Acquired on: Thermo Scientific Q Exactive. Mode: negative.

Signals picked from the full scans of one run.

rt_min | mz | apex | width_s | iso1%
2.92 | 177.092 | 3.5e4 | 24 | -
2.92 | 227.129 | 3.1e4 | 26 | -
2.93 | 157.087 | 2.5e5 | 183 | -
2.93 | 216.088 | 7.9e4 | 19 | -
2.93 | 174.992 | 7.6e4 | 22 | -
2.93 | 191.092 | 4.2e4 | 16 | -
2.93 | 305.160 | 4.2e4 | 30 | -
2.93 | 123.045 | 3.3e4 | 18 | -
2.93 | 141.030 | 3.2e4 | 8 | -
2.93 | 154.051 | 3.2e4 | 21 | -
2.93 | 349.187 | 3.1e4 | 18 | -
2.94 | 141.070 | 2.0e5 | 6 | -
2.94 | 217.999 | 1.3e5 | 6 | -
2.94 | 133.051 | 6.1e4 | 29 | -
2.94 | 283.972 | 5.0e4 | 6 | -
2.94 | 165.069 | 4.7e4 | 7 | -
2.94 | 186.077 | 3.6e4 | 16 | -
2.95 | 322.077 | 1.0e5 | 10 | -
2.95 | 343.118 | 6.0e4 | 5 | -
2.95 | 347.171 | 4.1e4 | 20 | -
2.96 | 116.051 | 1.1e5 | 10 | -
2.96 | 143.915 | 6.8e4 | 20 | -
2.96 | 158.061 | 5.1e4 | 10 | -
2.96 | 142.066 | 3.5e4 | 3 | -
2.96 | 299.150 | 3.0e4 | 24 | -
2.97 | 216.099 | 2.9e5 | 3 | -
2.97 | 322.069 | 8.5e4 | 6 | -
2.97 | 83.050 | 4.0e4 | 20 | -
2.97 | 174.077 | 3.4e4 | 3 | -
2.97 | 123.858 | 3.2e4 | 18 | -
2.98 | 141.071 | 1.3e5 | 11 | -
2.98 | 185.118 | 9.8e4 | 185 | -
2.98 | 165.056 | 7.0e4 | 13 | -
2.98 | 156.067 | 3.9e4 | 31 | -
2.98 | 303.029 | 3.6e4 | 8 | -
2.99 | 144.045 | 1.1e5 | 21 | -
2.99 | 236.005 | 9.6e4 | 31 | -
2.99 | 456.202 | 6.4e4 | 6 | -
2.99 | 199.134 | 6.3e4 | 90 | -
2.99 | 103.957 | 5.5e4 | 9 | -
2.99 | 418.000 | 5.4e4 | 9 | -
2.99 | 268.997 | 5.3e4 | 7 | -
2.99 | 253.217 | 4.4e4 | 98 | -
2.99 | 155.108 | 4.2e4 | 25 | -
2.99 | 315.145 | 4.0e4 | 10 | -
2.99 | 215.051 | 3.9e4 | 24 | -
2.99 | 123.946 | 3.7e4 | 18 | -
2.99 | 139.051 | 3.7e4 | 8 | -
3.00 | 127.897 | 3.6e5 | 31 | -
3.00 | 98.025 | 2.3e5 | 41 | -
3.00 | 384.088 | 1.8e5 | 13 | -
3.00 | 137.036 | 1.1e5 | 19 | -
3.00 | 83.049 | 6.7e4 | 37 | -
3.00 | 273.000 | 4.3e4 | 6 | -
3.00 | 93.046 | 3.7e4 | 8 | -
3.01 | 206.010 | 2.7e5 | 14 | -
3.01 | 108.029 | 2.1e5 | 12 | -
3.01 | 74.024 | 1.9e5 | 15 | -
3.01 | 215.104 | 6.7e4 | 10 | -
3.01 | 125.014 | 4.3e4 | 9 | -
3.02 | 167.021 | 1.7e5 | 11 | -
3.02 | 144.030 | 1.6e5 | 11 | -
3.02 | 114.020 | 9.7e4 | 82 | -
3.02 | 149.045 | 8.3e4 | 9 | -
3.02 | 213.077 | 7.8e4 | 55 | -
3.02 | 131.084 | 7.0e4 | 3 | -
3.02 | 196.073 | 6.7e4 | 7 | -
3.02 | 180.981 | 6.5e4 | 8 | -
3.02 | 103.031 | 6.3e4 | 5 | -
3.02 | 206.049 | 5.8e4 | 9 | -
3.02 | 185.045 | 5.5e4 | 12 | -
3.02 | 145.062 | 5.2e4 | 12 | -
3.02 | 132.030 | 4.5e4 | 5 | -
3.02 | 259.130 | 3.8e4 | 12 | -
3.02 | 286.141 | 3.7e4 | 3 | -
3.02 | 227.092 | 3.7e4 | 28 | -
3.02 | 137.061 | 3.6e4 | 26 | -
3.02 | 113.036 | 3.3e4 | 12 | -
3.03 | 171.066 | 3.0e5 | 12 | -
3.03 | 125.007 | 2.9e5 | 9 | -
3.03 | 181.029 | 8.6e4 | 10 | -
3.03 | 81.953 | 8.6e4 | 11 | -
3.03 | 215.056 | 8.5e4 | 10 | -
3.03 | 338.047 | 7.5e4 | 6 | -
3.03 | 247.082 | 6.0e4 | 11 | -
3.03 | 170.046 | 4.8e4 | 9 | -
3.03 | 181.017 | 4.7e4 | 7 | -
3.03 | 230.103 | 4.3e4 | 19 | -
3.03 | 213.113 | 3.4e4 | 27 | -
3.04 | 185.022 | 2.7e5 | 7 | -
3.04 | 105.019 | 2.5e5 | 11 | -
3.04 | 125.004 | 1.3e5 | 10 | -
3.04 | 173.093 | 1.3e5 | 7 | -
3.04 | 263.113 | 1.1e5 | 7 | -
3.04 | 249.098 | 8.9e4 | 9 | -
3.04 | 261.098 | 8.5e4 | 10 | -
3.04 | 227.937 | 7.4e4 | 7 | -
3.04 | 299.092 | 5.2e4 | 5 | -
3.04 | 157.014 | 4.5e4 | 6 | -
3.04 | 163.061 | 4.5e4 | 12 | -
3.04 | 197.082 | 4.1e4 | 25 | -
3.04 | 454.198 | 4.1e4 | 3 | -
3.05 | 130.135 | 2.7e5 | 6 | -
3.05 | 189.077 | 2.5e5 | 9 | -
3.05 | 252.055 | 2.1e5 | 9 | -
3.05 | 157.050 | 2.1e5 | 19 | -
3.05 | 219.087 | 2.1e5 | 9 | -
3.05 | 265.083 | 1.9e5 | 7 | -
3.05 | 184.958 | 1.9e5 | 8 | -
3.05 | 360.071 | 1.9e5 | 7 | -
3.05 | 173.057 | 1.5e5 | 9 | -
3.05 | 106.981 | 1.5e5 | 10 | -
3.05 | 181.014 | 1.5e5 | 7 | -
3.05 | 349.080 | 1.5e5 | 8 | 31
3.05 | 217.072 | 1.5e5 | 11 | -
3.05 | 127.077 | 1.3e5 | 13 | -
3.05 | 278.070 | 1.3e5 | 9 | -
3.05 | 319.094 | 1.3e5 | 15 | -
3.05 | 113.025 | 1.3e5 | 69 | -
3.05 | 179.056 | 1.3e5 | 8 | -
3.05 | 233.103 | 1.1e5 | 23 | -
3.05 | 201.040 | 1.1e5 | 6 | -
3.05 | 527.133 | 1.1e5 | 6 | -
3.05 | 187.025 | 9.9e4 | 8 | -
3.05 | 201.113 | 8.9e4 | 16 | -
3.05 | 259.073 | 8.9e4 | 15 | -
3.05 | 200.020 | 8.6e4 | 8 | -
3.05 | 199.038 | 7.3e4 | 10 | -
3.05 | 199.061 | 7.1e4 | 8 | -
3.05 | 238.091 | 6.8e4 | 8 | -
3.05 | 100.040 | 6.7e4 | 11 | -
3.05 | 229.108 | 6.6e4 | 19 | -
3.05 | 235.082 | 6.6e4 | 9 | -
3.05 | 239.023 | 6.4e4 | 6 | -
3.05 | 168.981 | 6.1e4 | 8 | -
3.05 | 229.072 | 6.0e4 | 9 | -
3.05 | 233.066 | 5.6e4 | 7 | -
3.05 | 167.002 | 5.1e4 | 6 | -
3.05 | 133.014 | 5.1e4 | 15 | -
3.05 | 231.081 | 4.7e4 | 5 | -
3.05 | 215.129 | 4.6e4 | 18 | -
3.05 | 179.035 | 4.6e4 | 14 | -
3.05 | 251.018 | 4.1e4 | 7 | -
3.05 | 262.003 | 4.1e4 | 3 | -
3.05 | 250.068 | 4.0e4 | 5 | -
3.05 | 171.030 | 3.9e4 | 4 | -
3.05 | 127.051 | 3.8e4 | 12 | -
3.05 | 225.023 | 3.7e4 | 6 | -
3.05 | 186.077 | 3.4e4 | 3 | -
3.05 | 231.051 | 3.2e4 | 7 | -
3.05 | 104.035 | 3.1e4 | 6 | -
3.06 | 201.077 | 2.9e5 | 13 | -
3.06 | 202.072 | 2.2e5 | 9 | -
3.06 | 99.006 | 2.2e5 | 17 | -
3.06 | 238.039 | 2.2e5 | 9 | -
3.06 | 231.087 | 1.7e5 | 19 | -
3.06 | 350.109 | 1.4e5 | 9 | -
3.06 | 217.108 | 1.1e5 | 19 | -
3.06 | 220.028 | 9.0e4 | 8 | -
3.06 | 80.965 | 8.4e4 | 9 | -
3.06 | 279.094 | 7.7e4 | 8 | -
3.06 | 238.088 | 7.5e4 | 8 | -
3.06 | 217.035 | 6.1e4 | 6 | -
3.06 | 209.012 | 6.0e4 | 7 | -
3.06 | 166.018 | 5.9e4 | 8 | -
3.06 | 475.189 | 5.1e4 | 3 | -
3.06 | 273.098 | 5.1e4 | 16 | -
3.06 | 231.124 | 5.0e4 | 15 | -
3.06 | 268.049 | 5.0e4 | 8 | -
3.06 | 287.113 | 4.9e4 | 12 | -
3.06 | 215.067 | 4.5e4 | 5 | -
3.06 | 245.066 | 4.4e4 | 8 | -
3.06 | 111.947 | 3.7e4 | 6 | -
3.06 | 321.155 | 3.6e4 | 18 | -
3.06 | 164.000 | 3.6e4 | 11 | -
3.06 | 371.020 | 3.5e4 | 6 | -
3.07 | 154.965 | 1.7e5 | 7 | -
3.07 | 184.025 | 1.5e5 | 7 | -
3.07 | 94.030 | 1.2e5 | 13 | -
3.07 | 221.066 | 8.5e4 | 8 | -
3.07 | 116.043 | 7.5e4 | 49 | -
3.07 | 195.033 | 6.7e4 | 9 | -
3.07 | 125.097 | 6.1e4 | 65 | -
3.07 | 207.956 | 6.1e4 | 8 | -
3.07 | 149.027 | 5.9e4 | 8 | -
3.07 | 125.061 | 5.8e4 | 68 | -
3.07 | 149.061 | 5.0e4 | 64 | -
3.07 | 156.030 | 5.0e4 | 8 | -
3.07 | 155.035 | 4.5e4 | 38 | -
3.07 | 246.005 | 4.4e4 | 13 | -
3.07 | 202.036 | 3.6e4 | 2 | -
3.07 | 378.101 | 3.4e4 | 5 | -
3.07 | 158.046 | 3.1e4 | 9 | -
3.08 | 140.035 | 3.3e5 | 8 | -
3.08 | 173.045 | 2.9e5 | 18 | -
3.08 | 158.009 | 2.2e5 | 7 | -
3.08 | 148.024 | 2.1e5 | 8 | -
3.08 | 191.020 | 1.6e5 | 26 | -
3.08 | 203.056 | 1.3e5 | 12 | -
3.08 | 203.092 | 1.3e5 | 21 | -
3.08 | 143.035 | 1.3e5 | 16 | -
3.08 | 210.008 | 1.0e5 | 7 | -
3.08 | 86.025 | 9.7e4 | 12 | -
3.08 | 182.997 | 9.5e4 | 8 | -
3.08 | 182.009 | 8.2e4 | 8 | -
3.08 | 160.033 | 7.6e4 | 9 | -
3.08 | 228.088 | 6.0e4 | 8 | -
3.08 | 141.092 | 5.1e4 | 21 | -
3.08 | 349.038 | 5.0e4 | 6 | -
3.08 | 250.039 | 4.8e4 | 6 | -
3.08 | 257.103 | 4.7e4 | 31 | -
3.08 | 248.023 | 4.5e4 | 4 | -
3.08 | 127.015 | 4.4e4 | 6 | -
3.08 | 138.056 | 3.9e4 | 14 | -
3.08 | 125.024 | 3.8e4 | 5 | -
3.08 | 139.040 | 3.6e4 | 40 | -
3.08 | 413.080 | 3.4e4 | 4 | -
3.09 | 122.033 | 3.2e5 | 183 | -
3.09 | 96.960 | 2.9e5 | 8 | -
3.09 | 226.019 | 2.9e5 | 9 | -
3.09 | 99.045 | 2.1e5 | 22 | -
3.09 | 96.045 | 2.1e5 | 7 | -
3.09 | 191.056 | 1.3e5 | 14 | -
3.09 | 150.023 | 1.2e5 | 8 | -
3.09 | 121.972 | 6.5e4 | 12 | -
3.09 | 177.040 | 5.6e4 | 39 | -
3.09 | 194.997 | 5.6e4 | 6 | -
3.09 | 105.960 | 5.6e4 | 163 | -
3.09 | 200.986 | 5.4e4 | 5 | -
3.09 | 182.046 | 4.7e4 | 6 | -
3.09 | 259.082 | 4.5e4 | 6 | -
3.10 | 254.034 | 2.2e5 | 8 | -
3.10 | 124.991 | 1.3e5 | 10 | -
3.10 | 219.051 | 3.7e4 | 8 | -
3.10 | 273.000 | 3.5e4 | 3 | -
3.10 | 196.025 | 3.3e4 | 3 | -
3.11 | 118.014 | 1.4e5 | 9 | -
3.11 | 259.057 | 3.6e4 | 6 | -
3.12 | 74.024 | 1.0e5 | 38 | -
3.12 | 135.895 | 9.8e4 | 9 | -
3.12 | 137.987 | 4.4e4 | 11 | -
3.12 | 319.140 | 4.2e4 | 14 | -
3.12 | 105.046 | 3.8e4 | 121 | -
3.13 | 136.892 | 2.7e5 | 10 | -
3.13 | 114.936 | 2.0e5 | 15 | -
3.13 | 239.060 | 6.3e4 | 79 | -
3.13 | 72.009 | 4.7e4 | 31 | -
3.14 | 82.041 | 8.7e4 | 156 | -
3.14 | 83.001 | 6.9e4 | 42 | -
3.14 | 95.980 | 5.6e4 | 35 | -
3.14 | 169.050 | 5.0e4 | 66 | -
3.14 | 157.006 | 4.7e4 | 42 | -
3.14 | 152.035 | 4.4e4 | 48 | -
3.14 | 250.145 | 3.9e4 | 59 | -
3.14 | 322.069 | 3.8e4 | 4 | -
3.15 | 115.077 | 2.7e5 | 98 | -
3.15 | 102.056 | 5.5e4 | 90 | -
3.15 | 132.900 | 4.5e4 | 7 | -
3.15 | 227.165 | 3.2e4 | 4 | -
3.16 | 76.970 | 7.5e4 | 48 | -
3.16 | 402.359 | 4.6e4 | 37 | -
3.17 | 138.971 | 2.4e5 | 21 | -
3.17 | 101.061 | 2.1e5 | 84 | -
3.17 | 132.094 | 1.0e5 | 37 | -
3.17 | 170.080 | 3.7e4 | 24 | -
3.18 | 151.040 | 1.8e5 | 183 | -
3.18 | 106.041 | 1.2e5 | 27 | -
3.18 | 123.964 | 9.7e4 | 3 | -
3.18 | 96.977 | 3.8e4 | 53 | -
3.18 | 227.129 | 3.7e4 | 55 | -
3.18 | 265.148 | 3.5e4 | 30 | -
3.18 | 346.260 | 3.1e4 | 53 | -
3.19 | 297.153 | 2.8e5 | 44 | 19
3.19 | 430.390 | 9.3e4 | 56 | -
3.19 | 326.187 | 8.9e4 | 31 | -
3.19 | 339.200 | 8.0e4 | 43 | -
3.19 | 156.005 | 6.8e4 | 48 | -
3.19 | 185.154 | 6.7e4 | 83 | -
3.19 | 363.202 | 4.7e4 | 14 | -
3.19 | 132.038 | 4.4e4 | 14 | -
3.19 | 130.103 | 4.2e4 | 9 | -
3.19 | 223.028 | 4.2e4 | 44 | -
3.19 | 137.072 | 3.9e4 | 44 | -
3.19 | 255.196 | 3.5e4 | 51 | -
3.20 | 131.084 | 2.0e5 | 36 | -
3.20 | 226.075 | 1.7e5 | 25 | -
3.20 | 114.936 | 1.7e5 | 54 | -
3.20 | 177.092 | 5.4e4 | 91 | -
3.20 | 519.347 | 3.6e4 | 71 | -
3.20 | 379.197 | 3.3e4 | 52 | -
3.21 | 87.045 | 2.2e5 | 44 | -
3.21 | 83.050 | 3.5e4 | 12 | -
3.21 | 87.020 | 3.1e4 | 11 | -
3.22 | 109.041 | 1.3e5 | 180 | -
3.22 | 181.135 | 6.8e4 | 149 | -
3.22 | 283.164 | 4.8e4 | 17 | -
3.22 | 158.127 | 4.5e4 | 77 | -
3.22 | 405.213 | 3.3e4 | 40 | -
3.23 | 299.201 | 9.0e4 | 43 | -
3.23 | 228.009 | 3.7e4 | 15 | -
3.23 | 327.180 | 3.4e4 | 49 | -
3.24 | 181.966 | 1.0e5 | 39 | -
3.24 | 183.963 | 3.8e4 | 37 | -
3.24 | 83.050 | 3.5e4 | 5 | -
3.24 | 172.106 | 3.2e4 | 43 | -
3.25 | 82.030 | 1.6e5 | 65 | -
3.25 | 119.947 | 5.2e4 | 15 | -
3.25 | 271.228 | 5.1e4 | 60 | -
3.25 | 188.046 | 4.9e4 | 15 | -
3.26 | 241.156 | 3.3e4 | 73 | -
3.27 | 78.919 | 4.1e4 | 75 | -
3.28 | 293.176 | 1.6e5 | 88 | -
3.28 | 156.001 | 1.5e5 | 76 | -
3.28 | 211.134 | 5.4e4 | 91 | -
3.28 | 131.138 | 4.7e4 | 23 | -
3.28 | 242.078 | 4.2e4 | 24 | -
3.28 | 200.174 | 3.9e4 | 63 | -
3.28 | 313.165 | 3.7e4 | 29 | -
3.28 | 431.393 | 3.6e4 | 8 | -
3.28 | 294.093 | 3.3e4 | 30 | -
3.28 | 163.076 | 3.3e4 | 98 | -
3.29 | 126.056 | 1.9e5 | 177 | -
3.29 | 284.267 | 1.9e5 | 65 | -
3.29 | 281.248 | 1.1e5 | 96 | -
3.29 | 301.217 | 8.5e4 | 36 | -
3.29 | 297.243 | 7.8e4 | 105 | -
3.29 | 391.197 | 4.0e4 | 27 | -
3.29 | 295.264 | 3.4e4 | 40 | -
3.29 | 232.979 | 3.2e4 | 24 | -
3.29 | 522.322 | 3.1e4 | 20 | -
3.30 | 179.038 | 2.2e5 | 25 | -
3.30 | 171.139 | 2.1e5 | 93 | -
3.30 | 131.071 | 1.8e5 | 71 | -
3.30 | 243.124 | 9.5e4 | 66 | -
3.30 | 241.217 | 5.4e4 | 80 | -
3.30 | 131.042 | 5.0e4 | 31 | -
3.30 | 269.248 | 4.1e4 | 65 | -
3.30 | 113.989 | 4.0e4 | 88 | -
3.30 | 148.041 | 3.6e4 | 9 | -
3.30 | 229.144 | 3.5e4 | 34 | -
3.31 | 196.011 | 5.3e4 | 31 | -
3.31 | 206.942 | 5.1e4 | 138 | -
3.31 | 236.096 | 4.8e4 | 31 | -
3.31 | 245.139 | 3.5e4 | 30 | -
3.31 | 129.075 | 3.5e4 | 29 | -
3.32 | 156.998 | 1.1e5 | 60 | -
3.32 | 205.160 | 5.9e4 | 61 | -
3.32 | 419.229 | 3.2e4 | 12 | -
3.32 | 155.064 | 3.0e4 | 16 | -
3.33 | 213.113 | 3.8e4 | 58 | -
3.33 | 163.988 | 3.3e4 | 73 | -
3.34 | 124.984 | 3.1e4 | 13 | -
3.35 | 140.964 | 9.9e4 | 12 | -
3.35 | 180.033 | 6.1e4 | 40 | -
3.36 | 136.991 | 8.3e4 | 73 | -
3.37 | 375.202 | 3.5e4 | 36 | -
3.39 | 194.906 | 1.5e5 | 39 | -
3.40 | 110.976 | 3.5e4 | 35 | -
3.41 | 319.094 | 6.6e4 | 19 | -
3.41 | 164.984 | 6.2e4 | 93 | -
3.41 | 142.925 | 5.2e4 | 35 | -
3.41 | 115.921 | 4.6e4 | 41 | -
3.42 | 159.939 | 1.7e5 | 43 | -
3.42 | 129.092 | 1.4e5 | 83 | -
3.42 | 227.202 | 1.1e5 | 77 | -
3.42 | 384.088 | 7.6e4 | 15 | -
3.43 | 199.170 | 2.5e5 | 93 | -
3.43 | 238.095 | 2.1e5 | 22 | -
3.43 | 80.917 | 5.0e4 | 68 | -
3.43 | 269.139 | 3.5e4 | 34 | -
3.44 | 124.051 | 1.4e5 | 3 | -
3.44 | 130.134 | 3.2e5 | 4 | -
3.44 | 273.052 | 3.1e4 | 32 | -
3.45 | 143.108 | 2.9e5 | 97 | -
3.45 | 154.940 | 3.1e4 | 53 | -
3.46 | 170.082 | 3.2e4 | 24 | -
3.47 | 362.106 | 4.5e4 | 21 | -
3.47 | 140.994 | 3.4e4 | 33 | -
3.48 | 295.040 | 3.5e4 | 26 | -
3.48 | 163.024 | 3.0e4 | 26 | -
3.49 | 154.947 | 7.0e4 | 127 | -
3.49 | 259.073 | 4.2e4 | 20 | -
3.50 | 140.963 | 1.5e5 | 6 | -
3.50 | 123.963 | 1.3e5 | 6 | -
3.50 | 150.039 | 1.2e5 | 29 | -
3.50 | 117.929 | 7.1e4 | 39 | -
3.50 | 172.142 | 3.1e4 | 45 | -
3.52 | 230.047 | 1.0e5 | 25 | -
3.53 | 251.071 | 3.6e5 | 52 | -
3.53 | 124.052 | 1.5e5 | 3 | -
3.53 | 131.139 | 3.2e4 | 19 | -
3.54 | 149.047 | 1.4e5 | 31 | -
3.54 | 161.936 | 7.3e4 | 37 | -
3.54 | 277.084 | 4.0e4 | 30 | -
3.55 | 130.104 | 3.1e4 | 12 | -
3.56 | 158.939 | 2.6e5 | 60 | -
3.56 | 124.052 | 1.4e5 | 2 | -
3.56 | 164.058 | 9.2e4 | 19 | -
3.56 | 252.074 | 5.5e4 | 50 | -
3.58 | 83.050 | 3.3e4 | 9 | -
